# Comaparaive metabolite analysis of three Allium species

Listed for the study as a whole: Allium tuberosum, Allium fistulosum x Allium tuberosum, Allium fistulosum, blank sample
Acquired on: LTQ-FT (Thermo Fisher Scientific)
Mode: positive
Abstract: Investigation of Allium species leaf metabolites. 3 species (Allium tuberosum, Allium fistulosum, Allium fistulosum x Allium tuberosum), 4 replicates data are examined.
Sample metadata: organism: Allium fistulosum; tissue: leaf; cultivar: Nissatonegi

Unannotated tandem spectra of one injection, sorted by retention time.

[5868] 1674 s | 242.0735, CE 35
(72.9937,4%) | (82.9789,5%) | (140.8724,5%) | (155.0782,18%) | (155.9912,7%) | (167.1578,6%) | (181.2208,10%) | (184.0376,3%) | (185.0833,15%) | (186.2231,32%) | (191.1992,5%) | (194.0697,19%) | (196.2161,24%) | (197.0303,13%) | (198.1029,41%) | (201.0628,43%) | (203.8583,19%) | (210.0201,9%) | (214.1653,25%) | (219.0821,6%) | (220.9887,19%) | (224.1478,100%) | (225.0238,24%) | (227.2237,14%) | (228.0269,8%) | (233.0737,6%) | (233.8384,10%) | (235.1272,9%)

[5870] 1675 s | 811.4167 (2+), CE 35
(308.2181,5%) | (456.1812,4%) | (666.0878,21%) | (667.0298,6%) | (671.0230,4%) | (679.8365,51%) | (680.5423,45%) | (722.6048,21%) | (723.5385,5%) | (727.4993,4%) | (728.1453,7%) | (736.3394,95%) | (737.0003,100%) | (738.0419,6%) | (788.1174,34%) | (789.0381,9%) | (793.1539,10%) | (793.8763,6%) | (801.8329,10%) | (994.4874,6%) | (995.4244,3%) | (1065.4713,10%) | (1066.5099,8%) | (1164.5132,28%) | (1165.6033,19%) | (1166.5599,4%) | (1221.6077,10%) | (1222.5665,7%)

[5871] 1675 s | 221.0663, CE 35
(93.9695,2%) | (121.8607,5%) | (150.8374,4%) | (165.0208,7%) | (165.9088,3%) | (169.0851,2%) | (174.9784,55%) | (177.0262,100%) | (178.8083,15%) | (190.9346,6%) | (193.0299,38%) | (200.1955,20%) | (203.1528,18%) | (204.9446,5%) | (206.1875,4%) | (207.0512,5%) | (210.0066,7%) | (210.9800,6%) | (217.8940,2%)

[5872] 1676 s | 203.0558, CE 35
(107.0508,5%) | (109.1417,20%) | (111.0651,18%) | (113.1424,91%) | (117.1322,23%) | (118.9724,23%) | (121.0049,6%) | (123.1096,11%) | (130.8776,10%) | (134.8583,10%) | (145.0303,17%) | (147.0636,17%) | (150.9547,13%) | (159.1475,27%) | (161.0052,11%) | (163.0941,5%) | (166.9603,13%) | (169.0803,5%) | (172.9962,16%) | (173.8818,5%) | (175.0406,100%) | (175.9107,16%) | (179.8129,24%) | (181.8547,21%) | (184.9134,57%) | (187.8678,5%) | (191.0173,15%) | (193.1376,29%)

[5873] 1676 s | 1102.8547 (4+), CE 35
(486.2446,13%) | (563.3993,11%) | (647.1531,13%) | (648.3275,20%) | (665.2737,29%) | (666.2125,58%) | (822.3870,12%) | (971.2565,18%) | (980.4443,37%) | (1020.0023,37%) | (1044.4717,16%) | (1057.8967,52%) | (1076.9159,24%) | (1084.6572,19%) | (1137.4257,22%) | (1143.3248,16%) | (1166.5731,15%) | (1172.5497,38%) | (1190.2155,55%) | (1196.1542,19%) | (1233.6721,16%) | (1234.3611,16%) | (1239.7766,16%) | (1282.6787,100%) | (1331.6815,44%) | (1369.1935,51%) | (1369.7992,10%) | (1411.9423,45%)

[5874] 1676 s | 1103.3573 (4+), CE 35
(666.3105,12%) | (691.5873,11%) | (822.6725,11%) | (823.4275,11%) | (893.4630,22%) | (921.9559,12%) | (971.1666,11%) | (980.4706,29%) | (981.4348,19%) | (995.2549,10%) | (1020.6282,17%) | (1058.0071,37%) | (1076.9816,27%) | (1084.5293,11%) | (1137.7126,63%) | (1166.6538,17%) | (1167.3835,14%) | (1172.7263,51%) | (1173.3574,16%) | (1190.4366,60%) | (1196.7778,19%) | (1234.2098,36%) | (1240.1825,62%) | (1282.5321,15%) | (1283.1506,87%) | (1332.1049,50%) | (1369.6123,100%) | (1412.4135,86%)

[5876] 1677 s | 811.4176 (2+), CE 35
(308.1718,2%) | (439.2849,2%) | (665.9969,11%) | (666.7979,3%) | (680.0693,49%) | (681.0991,12%) | (722.4432,7%) | (723.1801,9%) | (727.8362,3%) | (728.5905,4%) | (736.5554,100%) | (737.5295,21%) | (787.8414,10%) | (788.5146,14%) | (793.2296,8%) | (794.0671,5%) | (801.7526,8%) | (994.5203,4%) | (1065.4629,8%) | (1066.4597,4%) | (1164.5466,13%) | (1165.5643,10%) | (1166.6078,3%) | (1221.5344,5%) | (1222.5862,5%)

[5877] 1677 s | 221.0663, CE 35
(96.9552,2%) | (107.0310,6%) | (137.0900,3%) | (147.1033,5%) | (151.1220,11%) | (160.2063,3%) | (161.2063,9%) | (162.0646,2%) | (163.0400,5%) | (172.0663,5%) | (175.0202,47%) | (177.0555,100%) | (179.1999,19%) | (180.1898,3%) | (185.9478,2%) | (187.1319,2%) | (193.1335,59%) | (194.8315,3%) | (198.0268,3%) | (200.2278,21%) | (203.1163,31%) | (203.9896,14%) | (205.0909,21%) | (212.1496,5%) | (218.1825,3%) | (219.0482,2%)

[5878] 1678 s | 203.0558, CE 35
(100.9136,6%) | (113.0765,97%) | (116.9440,19%) | (119.0161,12%) | (121.1631,5%) | (123.1118,9%) | (125.0781,18%) | (127.0706,17%) | (130.8253,11%) | (138.0804,5%) | (139.0596,5%) | (141.1214,40%) | (144.0346,6%) | (145.0386,17%) | (151.0505,7%) | (158.1828,8%) | (159.0769,5%) | (167.0977,5%) | (172.8346,15%) | (175.0776,100%) | (176.0464,5%) | (177.0115,8%) | (185.0116,83%) | (186.2153,26%) | (187.1805,13%) | (193.0518,14%) | (193.9822,7%) | (194.8647,9%)

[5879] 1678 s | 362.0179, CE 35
(185.1686,26%) | (202.1133,12%) | (223.2426,9%) | (232.1125,24%) | (245.9901,15%) | (248.3112,13%) | (249.8570,11%) | (251.1061,10%) | (252.1551,17%) | (254.1056,15%) | (256.3123,16%) | (286.1155,23%) | (290.0283,41%) | (298.9681,17%) | (309.9917,12%) | (316.0318,100%) | (317.2082,24%) | (319.1251,20%) | (320.1146,34%) | (326.3054,12%) | (329.7711,35%) | (333.9052,12%) | (336.7897,11%) | (338.7965,19%) | (344.2624,80%) | (347.0289,45%) | (353.1547,35%) | (354.8122,15%)

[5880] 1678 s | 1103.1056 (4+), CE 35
(648.5106,16%) | (665.2725,29%) | (666.3732,37%) | (691.5074,14%) | (790.0767,16%) | (822.6378,19%) | (893.3892,18%) | (971.2178,30%) | (980.4290,29%) | (1020.0786,32%) | (1057.6072,37%) | (1058.2441,38%) | (1076.9766,40%) | (1084.6223,12%) | (1137.7566,33%) | (1143.4805,12%) | (1166.8147,31%) | (1172.7007,51%) | (1190.2836,66%) | (1196.2164,19%) | (1233.7181,42%) | (1234.4259,23%) | (1237.5792,15%) | (1240.0430,68%) | (1282.7522,100%) | (1331.7664,71%) | (1369.5114,81%) | (1412.1434,71%)

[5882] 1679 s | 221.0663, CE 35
(105.1157,7%) | (107.0837,3%) | (113.0573,4%) | (143.1245,5%) | (151.1742,10%) | (161.1760,2%) | (175.0206,35%) | (177.0637,100%) | (178.1802,5%) | (179.0591,9%) | (183.0630,2%) | (185.0911,13%) | (186.8167,10%) | (191.1984,8%) | (193.0817,60%) | (194.8665,13%) | (200.1291,18%) | (203.2578,11%) | (205.0583,37%) | (208.9656,11%) | (212.1943,18%)

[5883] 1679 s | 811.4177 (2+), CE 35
(308.2825,3%) | (439.2167,2%) | (665.7438,7%) | (666.5599,7%) | (680.0743,50%) | (681.0252,9%) | (722.6614,12%) | (723.5569,3%) | (727.5433,2%) | (728.2877,2%) | (736.6271,100%) | (737.5738,16%) | (788.1121,20%) | (789.1464,3%) | (792.8316,3%) | (793.6311,8%) | (801.7989,7%) | (994.4583,4%) | (1065.5060,6%) | (1066.5488,4%) | (1164.5068,17%) | (1165.5342,10%) | (1166.6321,3%) | (1221.5771,5%) | (1222.6046,5%)

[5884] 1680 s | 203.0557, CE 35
(107.0661,2%) | (109.1217,3%) | (111.0853,2%) | (113.1301,43%) | (117.0262,7%) | (118.9676,18%) | (123.0016,4%) | (125.0877,18%) | (127.0718,9%) | (129.9989,2%) | (137.1505,6%) | (143.0780,11%) | (145.0420,10%) | (157.0067,3%) | (158.9091,6%) | (168.1312,4%) | (169.1300,6%) | (173.0377,3%) | (175.1208,100%) | (185.0826,41%) | (192.9745,2%)

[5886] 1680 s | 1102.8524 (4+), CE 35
(563.4114,8%) | (665.3067,23%) | (666.4294,30%) | (822.3566,13%) | (823.5587,8%) | (893.3705,19%) | (980.4556,37%) | (981.6057,9%) | (1019.7225,13%) | (1020.3481,11%) | (1057.8539,61%) | (1077.0154,28%) | (1084.5647,8%) | (1137.6700,37%) | (1143.7130,8%) | (1166.7029,20%) | (1172.5001,51%) | (1190.2946,40%) | (1196.3135,29%) | (1233.4945,11%) | (1234.1106,28%) | (1234.8160,12%) | (1237.6968,9%) | (1240.1350,39%) | (1282.8730,65%) | (1331.9149,48%) | (1369.4738,100%) | (1412.1617,55%)

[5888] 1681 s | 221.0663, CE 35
(95.1123,2%) | (109.1453,3%) | (113.0237,3%) | (114.0483,5%) | (131.1643,4%) | (148.1060,2%) | (150.9865,9%) | (161.1057,13%) | (165.0262,5%) | (174.9332,48%) | (175.9819,2%) | (177.0844,100%) | (178.9577,10%) | (180.0486,11%) | (186.0471,2%) | (186.9707,7%) | (190.9474,3%) | (193.0209,36%) | (195.0233,8%) | (200.2169,13%) | (203.1992,33%) | (204.9458,3%) | (206.9250,4%) | (208.7829,7%) | (212.1637,4%) | (213.7623,7%)

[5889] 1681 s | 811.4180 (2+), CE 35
(308.1775,3%) | (456.1328,3%) | (666.1033,14%) | (667.0421,3%) | (679.8201,27%) | (680.5146,34%) | (681.4017,3%) | (722.3983,8%) | (723.0444,10%) | (728.0456,3%) | (736.5908,100%) | (737.4697,25%) | (787.8361,9%) | (788.5225,11%) | (789.3244,3%) | (793.1879,11%) | (794.1445,6%) | (801.7134,7%) | (994.4616,4%) | (995.5283,3%) | (1065.5013,8%) | (1066.4844,5%) | (1164.5137,17%) | (1165.5823,14%) | (1166.5198,4%) | (1221.4790,6%) | (1222.5331,5%) | (1223.5909,2%)

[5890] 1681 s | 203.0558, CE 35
(106.9830,3%) | (111.0273,3%) | (113.0132,100%) | (115.0507,4%) | (116.9879,5%) | (119.0602,22%) | (121.0660,4%) | (123.1470,5%) | (125.0692,25%) | (132.0733,4%) | (141.1563,41%) | (143.1479,2%) | (145.0817,20%) | (147.0278,2%) | (152.1397,4%) | (157.0662,7%) | (159.0988,5%) | (161.1254,4%) | (169.1409,5%) | (175.0019,99%) | (176.0220,6%) | (176.9787,4%) | (182.0938,9%) | (185.0715,37%) | (189.1813,5%) | (192.9526,19%)

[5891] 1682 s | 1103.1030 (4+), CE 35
(563.3992,11%) | (666.3669,16%) | (691.4629,9%) | (822.4841,23%) | (893.3895,20%) | (980.4663,37%) | (981.5488,18%) | (1020.4585,18%) | (1058.0183,56%) | (1077.1050,31%) | (1084.6433,9%) | (1137.8406,56%) | (1143.9091,15%) | (1166.7618,17%) | (1172.7122,61%) | (1173.4780,12%) | (1190.4443,45%) | (1196.4084,22%) | (1233.9917,30%) | (1234.7323,11%) | (1237.6191,8%) | (1240.2018,43%) | (1282.9253,100%) | (1331.9277,53%) | (1369.0535,10%) | (1369.6560,92%) | (1411.9342,20%) | (1412.6360,71%)

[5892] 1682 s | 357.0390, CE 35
(121.1558,4%) | (263.2289,6%) | (266.1341,4%) | (267.0843,19%) | (268.1581,25%) | (269.0938,55%) | (283.2011,6%) | (285.0026,6%) | (286.8992,6%) | (289.2440,3%) | (293.0974,8%) | (294.2957,3%) | (300.2970,7%) | (307.1334,5%) | (309.9753,3%) | (311.0248,14%) | (311.9161,38%) | (313.3379,5%) | (315.3431,10%) | (316.0166,42%) | (325.1274,16%) | (329.0748,5%) | (333.8455,11%) | (338.4097,57%) | (339.1162,100%) | (340.2754,4%) | (341.0688,44%) | (343.0466,12%)

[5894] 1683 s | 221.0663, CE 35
(114.1478,5%) | (135.0427,4%) | (144.0116,9%) | (147.1451,15%) | (151.0989,4%) | (156.0709,4%) | (157.1305,3%) | (161.2100,4%) | (172.8746,3%) | (175.0869,25%) | (177.0862,100%) | (179.8196,8%) | (184.7779,2%) | (192.9723,45%) | (195.0886,16%) | (199.9359,14%) | (203.2392,20%) | (205.1914,15%) | (207.0026,2%) | (211.8136,3%) | (217.8644,3%)

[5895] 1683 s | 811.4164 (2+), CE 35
(666.0512,10%) | (679.8525,23%) | (680.5814,25%) | (722.4050,6%) | (723.1023,8%) | (727.7302,4%) | (728.5929,2%) | (736.5496,100%) | (737.5185,19%) | (787.8170,10%) | (788.6244,11%) | (793.2375,7%) | (793.8523,4%) | (794.5804,2%) | (801.6606,6%) | (994.4246,3%) | (1065.5305,7%) | (1066.5938,3%) | (1164.5829,15%) | (1165.5659,9%) | (1166.5569,3%) | (1221.5454,7%) | (1222.6420,3%)

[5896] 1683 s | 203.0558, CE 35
(91.0525,5%) | (93.1038,4%) | (107.0457,3%) | (113.0576,43%) | (116.9864,12%) | (119.0730,20%) | (125.1377,16%) | (127.0879,7%) | (135.0164,3%) | (137.1177,16%) | (138.0736,22%) | (143.0975,9%) | (145.0197,26%) | (152.1410,6%) | (157.0625,6%) | (159.1004,5%) | (162.8051,6%) | (167.9231,6%) | (169.0546,10%) | (175.1612,100%) | (175.9898,5%) | (176.8870,6%) | (185.0599,70%) | (186.1283,11%) | (188.9062,7%) | (190.9209,5%) | (193.0763,18%) | (196.8719,3%)

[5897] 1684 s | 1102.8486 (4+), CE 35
(665.2127,13%) | (666.3369,43%) | (691.5439,16%) | (789.8854,11%) | (822.5095,17%) | (823.2561,11%) | (893.4580,22%) | (971.2913,13%) | (980.4576,35%) | (1020.1644,32%) | (1044.3809,11%) | (1057.5936,17%) | (1058.2002,36%) | (1076.9093,41%) | (1084.6372,18%) | (1137.5834,65%) | (1167.1194,13%) | (1172.5908,45%) | (1190.1793,37%) | (1190.8196,20%) | (1196.3357,25%) | (1233.9525,23%) | (1240.0138,67%) | (1282.7047,100%) | (1283.5669,13%) | (1331.8208,60%) | (1369.4996,100%) | (1412.2560,68%)

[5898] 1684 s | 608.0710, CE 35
(348.1114,5%) | (363.2016,9%) | (364.2228,2%) | (395.2380,100%) | (396.3261,25%) | (427.0305,3%) | (442.1024,5%) | (448.2886,3%) | (470.0345,3%) | (561.0124,4%) | (575.2607,4%) | (576.2935,2%) | (589.9225,29%) | (591.3367,2%) | (592.0864,4%)

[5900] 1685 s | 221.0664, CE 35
(112.0316,7%) | (114.1129,8%) | (137.1120,3%) | (137.9675,4%) | (144.0518,20%) | (148.9506,2%) | (165.0211,6%) | (173.1118,4%) | (175.1226,12%) | (175.8087,4%) | (176.9325,100%) | (178.9546,14%) | (180.0535,7%) | (184.0609,7%) | (185.1336,4%) | (187.1465,15%) | (191.0841,4%) | (192.9875,31%) | (199.9931,18%) | (203.1497,14%) | (203.9781,8%) | (205.1563,16%)

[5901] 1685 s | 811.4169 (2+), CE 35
(308.3063,2%) | (456.2422,3%) | (665.8487,9%) | (666.5388,7%) | (680.1053,48%) | (681.0640,8%) | (722.3935,7%) | (723.0010,6%) | (723.7048,2%) | (727.7278,4%) | (736.6263,100%) | (737.5749,20%) | (787.8672,11%) | (788.6495,12%) | (793.2081,7%) | (794.1395,4%) | (801.6635,7%) | (994.4649,4%) | (995.4958,2%) | (1065.5295,7%) | (1066.5018,4%) | (1164.5773,17%) | (1165.6150,10%) | (1166.6277,3%) | (1221.5349,6%) | (1222.5719,6%)

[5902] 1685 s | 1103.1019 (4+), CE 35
(665.2776,20%) | (666.3553,23%) | (691.4296,11%) | (822.5605,26%) | (823.4258,13%) | (893.5563,13%) | (971.1517,17%) | (980.4298,35%) | (981.5394,15%) | (1020.1804,31%) | (1057.9904,54%) | (1076.9836,13%) | (1084.6918,14%) | (1137.6506,33%) | (1143.6871,11%) | (1166.6782,16%) | (1172.4395,38%) | (1173.1356,16%) | (1189.9645,13%) | (1190.5793,41%) | (1196.2815,11%) | (1233.8715,29%) | (1240.0399,34%) | (1245.8019,10%) | (1282.7775,70%) | (1331.8492,41%) | (1369.4755,100%) | (1412.1112,60%)

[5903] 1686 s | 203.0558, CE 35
(97.0017,3%) | (108.9831,12%) | (113.1223,61%) | (117.0681,6%) | (119.0633,15%) | (121.1354,6%) | (125.0911,23%) | (126.9559,10%) | (131.1207,7%) | (133.0396,11%) | (137.0661,14%) | (142.9979,9%) | (143.9412,8%) | (144.9159,10%) | (147.1344,9%) | (157.1730,9%) | (161.1857,7%) | (162.0625,8%) | (164.8466,3%) | (167.1389,5%) | (169.1641,4%) | (172.9854,11%) | (175.0169,100%) | (176.0629,4%) | (185.0640,47%) | (191.2101,3%) | (193.1394,9%) | (194.0964,9%)

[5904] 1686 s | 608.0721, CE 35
(348.1067,8%) | (363.1989,8%) | (364.3054,3%) | (365.2928,3%) | (395.2468,100%) | (396.3578,24%) | (397.2049,3%) | (427.0746,6%) | (442.0344,11%) | (448.2599,3%) | (469.9277,4%) | (477.9030,3%) | (515.9645,3%) | (561.1315,4%) | (575.3834,3%) | (589.4079,11%) | (590.1054,37%) | (591.4391,4%) | (592.1255,4%)

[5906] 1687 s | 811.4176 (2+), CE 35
(308.2111,3%) | (555.3777,2%) | (666.1059,11%) | (666.9111,2%) | (680.0672,55%) | (680.9959,11%) | (722.4034,7%) | (723.0609,9%) | (727.6655,6%) | (728.5698,2%) | (736.5983,100%) | (737.5158,22%) | (787.8605,13%) | (788.5604,12%) | (793.1251,8%) | (794.0441,5%) | (801.3347,4%) | (802.0211,5%) | (994.4600,5%) | (995.4495,3%) | (1065.4910,8%) | (1066.6150,4%) | (1164.5146,19%) | (1165.5093,12%) | (1166.5315,3%) | (1221.5958,7%) | (1222.5859,5%) | (1223.6790,2%)

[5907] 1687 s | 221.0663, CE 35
(81.0694,2%) | (93.9830,4%) | (109.1311,2%) | (113.9185,8%) | (133.8878,3%) | (147.1637,13%) | (162.9150,6%) | (165.0057,4%) | (173.0139,4%) | (175.0585,38%) | (177.0613,100%) | (179.0534,20%) | (180.0151,21%) | (193.0232,46%) | (195.1063,10%) | (196.0790,5%) | (200.2018,7%) | (203.2020,9%) | (205.1433,17%) | (207.1209,3%) | (208.7920,3%) | (210.8634,5%) | (213.1488,3%)

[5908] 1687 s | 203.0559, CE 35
(95.1303,4%) | (106.9593,5%) | (115.0605,4%) | (116.9692,5%) | (125.1242,6%) | (127.1138,18%) | (131.1390,3%) | (135.1012,3%) | (136.9950,7%) | (137.9045,4%) | (141.0712,16%) | (145.1421,14%) | (147.0287,14%) | (157.0285,18%) | (160.1285,4%) | (161.0397,3%) | (169.0054,4%) | (172.8166,4%) | (175.1195,100%) | (176.0257,9%) | (176.9040,16%) | (185.0865,28%) | (186.1197,7%) | (187.7832,3%) | (192.0498,3%) | (193.2215,10%) | (193.9558,6%) | (194.7850,10%)

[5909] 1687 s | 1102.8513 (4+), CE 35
(563.3553,8%) | (665.2997,16%) | (666.4116,21%) | (790.0847,9%) | (822.6985,24%) | (823.5016,11%) | (893.4169,18%) | (894.4683,8%) | (971.4290,11%) | (980.4265,26%) | (981.6400,9%) | (1020.2030,19%) | (1057.9025,49%) | (1076.9830,43%) | (1137.6658,42%) | (1166.6914,14%) | (1172.7330,49%) | (1190.4009,55%) | (1196.2694,14%) | (1196.8708,13%) | (1233.8940,39%) | (1234.8190,16%) | (1240.1917,58%) | (1282.8872,91%) | (1331.8895,47%) | (1369.7242,100%) | (1412.3451,80%) | (1456.7253,8%)

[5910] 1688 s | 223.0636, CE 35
(207.0442,100%) | (209.0199,7%)

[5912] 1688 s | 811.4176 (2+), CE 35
(308.2390,3%) | (456.1912,3%) | (665.9503,9%) | (666.5856,5%) | (680.0941,52%) | (681.0735,7%) | (722.3781,7%) | (723.2484,8%) | (727.6447,5%) | (736.6222,100%) | (737.4688,20%) | (788.1098,18%) | (789.0399,3%) | (793.1917,8%) | (794.0329,4%) | (801.7070,7%) | (994.4978,4%) | (995.4978,3%) | (1065.4878,7%) | (1066.4797,4%) | (1164.5635,15%) | (1165.5596,10%) | (1166.5674,4%) | (1221.5975,7%) | (1222.6470,5%)

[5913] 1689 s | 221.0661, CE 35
(73.0811,3%) | (84.9849,2%) | (112.1468,3%) | (131.9465,3%) | (144.0724,21%) | (144.9851,3%) | (147.0388,28%) | (148.9743,9%) | (161.1868,5%) | (164.1834,5%) | (165.0085,7%) | (175.0329,58%) | (177.0045,100%) | (178.1252,7%) | (179.2110,13%) | (180.0778,3%) | (181.0067,3%) | (185.1313,8%) | (191.0144,5%) | (193.0255,44%) | (194.9761,2%) | (200.0834,26%) | (203.0424,32%) | (204.1866,6%) | (205.0564,23%) | (206.1886,5%) | (211.0039,6%) | (214.2321,3%)

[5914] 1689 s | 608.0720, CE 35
(363.1874,10%) | (395.2260,100%) | (396.2578,26%) | (427.1509,3%) | (441.9061,5%) | (448.3055,3%) | (561.0642,3%) | (575.1077,3%) | (576.2944,2%) | (577.3313,2%) | (590.0117,13%) | (591.4370,3%) | (592.1793,2%)

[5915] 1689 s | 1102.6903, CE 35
(485.2761,23%) | (486.2234,27%) | (504.2111,6%) | (563.2788,7%) | (607.1804,11%) | (608.3420,10%) | (633.3762,5%) | (647.2939,30%) | (648.3297,20%) | (665.2767,89%) | (666.4015,100%) | (746.3027,8%) | (822.6639,13%) | (834.2058,6%) | (882.9922,8%) | (891.6674,5%) | (892.5276,14%) | (893.4930,17%) | (971.5908,10%) | (980.3877,14%) | (989.4109,6%) | (1020.1387,10%) | (1044.3361,19%) | (1057.9373,13%) | (1074.5483,8%) | (1076.6926,18%) | (1083.8588,14%) | (1084.7207,45%)

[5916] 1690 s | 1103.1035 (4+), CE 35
(647.2532,11%) | (665.2733,35%) | (666.3245,50%) | (691.3783,14%) | (766.0660,15%) | (822.4457,22%) | (823.2352,14%) | (893.5125,33%) | (971.1682,31%) | (980.4023,35%) | (981.5653,12%) | (1019.9277,21%) | (1044.5740,14%) | (1057.8505,61%) | (1076.8331,39%) | (1084.5969,25%) | (1137.6466,64%) | (1143.5222,16%) | (1166.5988,29%) | (1172.5634,74%) | (1190.4114,72%) | (1196.3970,32%) | (1234.0505,39%) | (1240.0459,72%) | (1282.7490,93%) | (1331.8739,62%) | (1369.4073,100%) | (1412.1576,88%)

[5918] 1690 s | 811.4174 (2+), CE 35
(308.2114,3%) | (456.3912,3%) | (538.2488,3%) | (666.0694,24%) | (667.2041,3%) | (679.8488,44%) | (680.6411,53%) | (722.4366,10%) | (723.0536,12%) | (727.7133,7%) | (728.6422,4%) | (736.3041,83%) | (737.0816,100%) | (788.0788,25%) | (788.9094,7%) | (792.8110,5%) | (793.6393,10%) | (801.7214,11%) | (994.4351,5%) | (995.5610,3%) | (1065.5197,10%) | (1066.5760,6%) | (1164.5532,26%) | (1165.5376,14%) | (1166.5601,6%) | (1221.5605,10%) | (1222.5540,8%) | (1223.7695,3%)

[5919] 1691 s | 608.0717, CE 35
(348.1775,9%) | (352.9685,2%) | (363.2455,6%) | (395.2260,100%) | (396.2543,20%) | (426.9548,4%) | (430.1487,2%) | (441.4530,2%) | (442.1191,14%) | (470.0412,4%) | (478.0450,3%) | (561.0487,6%) | (575.3214,3%) | (576.0980,5%) | (577.2241,3%) | (589.9531,55%) | (592.0641,6%)

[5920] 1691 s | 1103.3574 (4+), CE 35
(648.4387,10%) | (665.3861,15%) | (666.3579,19%) | (790.1957,13%) | (822.4347,18%) | (823.2830,18%) | (893.3138,23%) | (971.3264,20%) | (980.4786,39%) | (981.5819,12%) | (1020.0618,14%) | (1020.7899,10%) | (1057.4733,11%) | (1058.1056,56%) | (1077.0127,39%) | (1084.4977,13%) | (1137.7756,56%) | (1166.9777,17%) | (1172.7656,72%) | (1190.4396,69%) | (1196.3584,28%) | (1233.9895,40%) | (1234.7806,14%) | (1240.0898,43%) | (1282.8690,95%) | (1332.0714,49%) | (1369.6885,100%) | (1412.3704,97%)

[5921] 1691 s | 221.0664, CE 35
(106.9837,2%) | (113.0187,4%) | (115.0923,3%) | (127.0179,3%) | (144.1029,4%) | (147.0289,14%) | (148.9809,5%) | (151.1109,10%) | (159.1681,4%) | (163.2016,2%) | (164.9012,8%) | (175.1486,62%) | (177.0733,100%) | (179.0580,13%) | (180.0261,10%) | (183.1444,5%) | (193.0920,45%) | (194.9133,15%) | (200.1084,34%) | (203.0783,38%) | (205.0856,9%) | (207.0405,3%)

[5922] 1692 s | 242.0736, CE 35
(81.1147,8%) | (116.1396,4%) | (123.9715,3%) | (130.0101,11%) | (130.9998,5%) | (142.9877,8%) | (157.1671,7%) | (165.9602,5%) | (176.8788,4%) | (181.0009,7%) | (182.1527,9%) | (185.1337,5%) | (194.0822,3%) | (196.2370,8%) | (198.1282,13%) | (200.9496,100%) | (204.0607,22%) | (204.8715,3%) | (210.0984,23%) | (212.0709,7%) | (213.0861,22%) | (213.9643,22%) | (215.0041,4%) | (219.0768,16%) | (223.0076,19%) | (224.0294,47%) | (225.2493,6%) | (227.1741,10%)

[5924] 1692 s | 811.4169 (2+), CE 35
(308.2055,2%) | (456.2686,2%) | (665.7975,6%) | (666.5276,9%) | (680.0542,44%) | (681.0325,10%) | (722.5995,17%) | (723.5151,2%) | (736.5694,100%) | (737.4791,19%) | (780.4080,3%) | (788.1824,18%) | (789.1205,4%) | (793.1921,6%) | (794.0707,4%) | (801.3152,3%) | (801.9997,4%) | (994.4082,4%) | (995.4402,2%) | (1065.4287,7%) | (1066.5308,4%) | (1164.5481,17%) | (1165.5873,10%) | (1166.6157,4%) | (1221.5673,6%) | (1222.6049,5%)

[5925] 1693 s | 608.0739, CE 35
(219.2383,2%) | (227.2402,2%) | (348.0807,4%) | (350.0869,3%) | (363.1221,10%) | (367.8076,3%) | (395.1984,100%) | (396.2513,22%) | (426.9954,3%) | (441.9043,16%) | (448.3080,5%) | (477.8988,3%) | (479.0373,4%) | (518.0368,2%) | (561.0114,3%) | (575.3121,3%) | (576.0503,4%) | (577.0530,2%) | (589.3159,3%) | (589.9304,53%) | (591.2177,5%) | (592.0706,6%)

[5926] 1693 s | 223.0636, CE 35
(207.0074,100%) | (209.0449,8%)

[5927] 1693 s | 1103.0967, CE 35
(485.5057,20%) | (486.4239,15%) | (504.5184,10%) | (563.3882,24%) | (608.3302,11%) | (647.3837,22%) | (648.4300,23%) | (665.2773,86%) | (666.4131,100%) | (691.4701,24%) | (789.8844,15%) | (822.5333,52%) | (823.5551,11%) | (892.3910,18%) | (893.5732,43%) | (894.6113,10%) | (916.0366,16%) | (921.8845,14%) | (971.0750,32%) | (980.4380,66%) | (981.5697,19%) | (995.2977,17%) | (1020.0703,42%) | (1044.4017,37%) | (1057.7427,88%) | (1058.6801,11%) | (1076.8094,98%) | (1084.5503,49%)

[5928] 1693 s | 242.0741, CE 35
(87.9748,13%) | (99.9709,4%) | (116.1427,10%) | (127.9169,6%) | (130.1331,9%) | (136.1405,20%) | (140.1375,4%) | (149.1497,14%) | (149.9628,7%) | (157.1709,18%) | (166.1359,13%) | (168.0965,30%) | (183.1707,7%) | (184.0443,11%) | (197.2172,13%) | (198.1446,17%) | (199.8095,13%) | (200.9889,100%) | (204.0098,25%) | (206.0323,18%) | (209.9668,19%) | (214.2031,8%) | (215.1949,5%) | (216.2219,6%) | (219.0204,12%) | (221.0021,9%) | (224.1313,89%) | (233.2917,60%)

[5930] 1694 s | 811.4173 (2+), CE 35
(308.1971,4%) | (666.0351,15%) | (666.9086,3%) | (671.2784,2%) | (679.8362,29%) | (680.5571,26%) | (722.6816,13%) | (727.9764,5%) | (736.5693,100%) | (737.5005,19%) | (788.1457,15%) | (789.1574,4%) | (793.1027,7%) | (794.1312,4%) | (801.7446,4%) | (994.5574,3%) | (1065.4858,6%) | (1066.5042,3%) | (1164.5317,15%) | (1165.5801,8%) | (1166.5413,3%) | (1221.5383,7%) | (1222.6411,4%)
